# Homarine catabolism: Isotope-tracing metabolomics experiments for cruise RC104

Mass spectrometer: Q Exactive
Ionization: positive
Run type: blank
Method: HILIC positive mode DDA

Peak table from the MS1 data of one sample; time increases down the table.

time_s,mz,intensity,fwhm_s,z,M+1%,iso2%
1396,84.0118,1.0e5,32,-,-,-
1398,61.0403,9.1e4,218,-,-,-
1399,166.0460,1.1e6,137,1,13,15
1399,182.0235,2.3e5,585,-,-,-
1399,182.0314,1.7e5,131,-,-,-
1399,125.0444,9.0e4,584,-,-,-
1399,184.0566,6.1e4,112,-,-,-
1399,226.0212,3.7e4,109,-,-,-
1400,142.0516,4.4e5,440,-,-,-
1400,95.0442,2.1e5,81,-,-,-
1400,314.0002,6.9e4,97,-,-,-
1400,284.9876,6.6e4,173,-,-,-
1400,143.0106,6.5e4,591,-,-,-
1400,140.0041,5.8e4,94,1,16,25
1402,140.9970,1.3e5,104,-,-,-
1402,119.0397,7.8e4,9,-,-,-
1402,125.0196,6.0e4,108,-,-,-
1403,143.0483,4.8e5,470,-,-,-
1403,101.9845,5.9e4,107,-,-,-
1403,236.0737,2.9e4,45,-,-,-
1407,159.0076,5.0e4,99,-,-,-
1409,119.0397,8.9e4,8,-,-,-
1409,165.0639,4.3e4,29,-,-,-
1409,227.0179,4.1e4,130,-,-,-
1409,140.0667,4.1e4,91,-,-,-
1410,391.2837,2.5e5,8,1,24,-
1410,436.3417,6.1e4,7,1,29,-
1411,149.0232,1.5e5,15,1,11,-
1411,83.0380,4.3e4,35,-,-,-
1411,200.0420,4.2e4,139,-,-,-
1411,419.3151,4.0e4,12,1,30,-
1411,304.2478,3.1e4,55,-,-,-
1413,123.0491,4.2e4,57,-,-,-
1417,143.0549,4.3e4,104,-,-,-
1417,247.9602,2.9e4,515,-,-,-
1418,141.0507,3.4e6,581,-,-,-
1418,182.0773,1.7e5,131,-,-,-
1418,222.0571,2.8e4,82,-,-,-
1420,118.0351,3.5e5,45,-,-,-
1421,102.0341,2.0e5,496,-,-,-
1421,142.0479,2.7e4,82,-,-,-
1423,119.0397,9.0e4,32,-,-,-
1424,391.2837,1.8e5,6,-,-,-
1426,95.0495,6.4e5,32,-,-,-
1426,216.0959,6.2e4,37,-,-,-
1427,97.9917,2.1e6,586,-,-,-
1427,155.9817,3.5e5,107,1,13,15
1427,173.9923,9.3e4,94,-,-,-
1428,171.9592,6.2e4,112,-,-,-
1428,83.0380,5.6e4,29,-,-,-
1430,328.9774,6.1e4,162,-,-,-
1433,156.9825,4.4e4,23,-,-,-
1433,236.0738,3.4e4,24,-,-,-
1433,210.0582,3.1e4,61,-,-,-
1435,83.0380,5.9e4,29,-,-,-
1437,159.0155,4.5e4,56,-,-,-
1437,159.0302,3.8e4,33,-,-,-
1438,82.0143,7.4e5,110,-,-,-
1438,114.9555,4.2e4,51,-,-,-
1438,77.0391,3.5e4,18,-,-,-
1438,99.9709,3.0e4,82,-,-,-
1439,190.9562,4.4e4,95,-,-,-
1439,198.0093,3.8e4,28,-,-,-
1441,143.0300,1.8e5,94,-,-,-
1441,132.9658,1.1e5,55,1,12,-
1441,130.9328,6.7e4,76,-,-,-
1442,123.0315,3.3e4,12,-,-,-
1444,334.0892,3.0e4,90,-,-,-
1445,95.0495,9.1e5,19,-,-,-
1445,74.0606,4.4e5,20,-,-,-
1445,176.0253,5.2e4,58,-,-,-
1445,119.0368,4.9e4,9,-,-,-
1445,236.0737,4.4e4,11,1,16,-
1446,157.9793,5.0e4,27,-,-,-
1446,165.0638,3.3e4,15,-,-,-
1448,158.0148,1.7e5,85,-,-,-
1448,90.5263,8.4e4,43,-,-,-
1448,216.0957,6.7e4,12,-,-,-
1448,160.0123,5.6e4,86,-,-,-
1448,142.0037,2.7e4,29,-,-,-
1449,119.0397,8.3e4,27,-,-,-
1449,77.0391,3.1e4,5,-,-,-
1450,157.0283,1.6e5,124,-,-,-
1450,120.0237,7.3e4,80,-,-,-
1451,116.0021,3.7e5,99,-,-,-
1451,151.0351,5.6e4,107,1,18,-
1451,183.0781,2.9e4,45,-,-,-
1453,391.2836,1.5e5,6,1,25,-
1453,159.0613,7.3e4,61,1,13,-
1456,118.0350,4.7e5,54,-,-,-
1456,95.0442,1.8e5,8,-,-,-
1456,120.0326,7.1e4,72,-,-,-
1457,100.0247,2.1e6,92,1,2,-
1457,101.0255,2.8e5,85,-,-,-
1457,84.0118,1.2e5,76,-,-,-
1457,77.0391,4.6e4,11,-,-,-
1457,236.0739,4.2e4,20,-,-,-
1457,261.1430,2.7e4,67,-,-,-
1457,184.0748,2.7e4,72,-,-,-
1458,260.1505,7.3e4,129,-,-,-
1458,134.9988,3.4e4,49,-,-,-
1458,134.0124,3.0e4,50,-,-,-
1458,213.0984,2.7e4,70,-,-,-
1460,119.0358,7.1e4,31,-,-,-
1460,156.9826,4.5e4,14,-,-,-
1461,102.0222,3.2e5,87,1,2,-
1461,83.0151,1.1e5,104,-,-,-
1461,83.0380,6.3e4,11,-,-,-
1461,267.9760,3.5e4,33,-,-,-
1461,144.0308,3.2e4,96,-,-,-
1463,74.0606,7.0e5,9,-,-,-
1463,104.9081,3.4e4,102,-,-,-
1463,145.0276,2.9e4,98,-,-,-
1464,99.0407,4.7e4,102,-,-,-
1464,223.9864,4.7e4,21,-,-,-
1464,239.9639,3.5e4,20,-,-,-
1464,179.9966,3.1e4,36,-,-,-
1465,195.9742,7.1e4,35,-,-,-
1465,154.9476,5.2e4,33,-,-,-
1465,302.9247,2.9e4,9,1,33,35
1469,219.9891,4.7e4,27,1,26,-
1470,178.9626,2.8e4,28,-,-,-
1472,220.9193,8.0e4,25,-,-,-
1472,218.9550,3.5e4,23,-,-,-
1476,124.0039,2.3e5,26,-,-,-
1476,83.0380,8.0e4,20,-,-,-
1476,288.9239,4.0e4,26,-,-,-
1476,105.0450,4.0e4,25,-,-,-
1476,164.0334,2.8e4,21,-,-,-
1477,95.0495,1.2e6,34,-,-,-
1477,74.0606,8.6e5,15,-,-,-
1477,77.0392,4.5e4,15,-,-,-
1477,222.9523,4.3e4,32,-,-,-
1477,179.0102,4.1e4,20,-,-,-
1477,128.1183,4.1e4,5,-,-,-
1479,260.9118,6.7e4,27,-,-,-
1479,123.0097,3.5e4,23,-,-,-
1479,300.9041,3.4e4,16,-,-,-
1480,163.0326,1.8e5,32,-,-,-
1481,416.8700,5.5e4,21,-,-,-
1481,310.9058,3.2e4,21,-,-,-
1483,142.0974,4.8e4,11,-,-,-
1483,112.0871,4.2e4,17,-,-,-
1483,128.0819,4.1e4,16,-,-,-
1483,114.0664,3.5e4,39,-,-,-
1483,376.8774,3.2e4,22,-,-,-
1483,93.0218,2.7e4,15,-,-,-
1483,326.8833,4.6e4,28,-,-,-
1483,482.8416,3.6e4,9,-,-,-
1483,458.8268,3.4e4,10,-,-,-
1484,110.0715,4.1e4,25,-,-,-
1484,392.8549,3.4e4,24,-,-,-
1484,163.9962,3.4e4,12,-,-,-
1484,246.9318,2.8e4,25,-,-,-
1484,426.8490,2.7e4,9,-,-,-
1484,95.5459,2.7e4,13,-,-,-
1484,71.0297,2.7e4,11,-,-,-
1485,117.0660,4.6e4,41,-,-,-
1485,86.0799,4.1e4,11,-,-,-
1485,124.0968,3.1e4,7,-,-,-
1486,74.0606,1.1e6,10,1,4,-
1486,103.0869,2.9e5,12,-,-,-
1486,87.0558,5.9e4,33,-,-,-
1486,128.5763,5.2e4,6,-,-,-
1486,246.9111,4.5e4,16,-,-,-
1486,486.8514,3.6e4,9,-,-,-
1486,115.0868,3.5e4,14,-,-,-
1486,425.8520,2.7e4,8,-,-,-
1487,116.0820,3.9e4,12,-,-,-
1487,458.8651,3.6e4,11,-,-,-
1487,626.8299,3.0e4,7,-,-,-
1487,112.0620,2.8e4,21,-,-,-
1488,285.9274,2.9e4,26,-,-,-
1489,269.9420,4.1e4,15,-,-,-
1489,206.9144,3.3e4,16,-,-,-
1490,119.0816,2.5e5,13,-,-,-
1490,129.0304,9.5e4,5,-,-,-
1490,117.1024,4.2e4,26,-,-,-
1490,205.9348,3.4e4,18,-,-,-
1490,254.9320,3.1e4,7,-,-,-
1491,129.3320,6.2e4,11,-,-,-
1491,81.5211,4.2e4,5,-,-,-
1491,89.0714,3.7e4,13,-,-,-
1491,250.8914,3.1e4,13,-,-,-
1492,169.9798,1.2e5,9,-,-,-
1492,125.0709,3.5e4,86,-,-,-
1492,524.8111,3.2e4,7,-,-,-
1493,294.9119,4.0e4,12,-,-,-
1494,612.8358,7.7e4,11,-,-,-
1494,538.3758,4.8e4,11,-,-,-
1494,349.8805,4.6e4,4,-,-,-
1494,124.0968,3.0e4,5,-,-,-
1495,129.0896,7.0e4,9,-,-,-
1496,129.3329,1.6e5,11,-,-,-
1496,228.9406,3.3e4,18,-,-,-
1496,94.0655,3.2e4,71,-,-,-
1497,234.0768,4.7e4,23,-,-,-
1497,637.7810,4.6e4,8,-,-,-
1497,360.8835,3.8e4,14,-,-,-
1498,128.9808,1.3e5,9,-,-,-
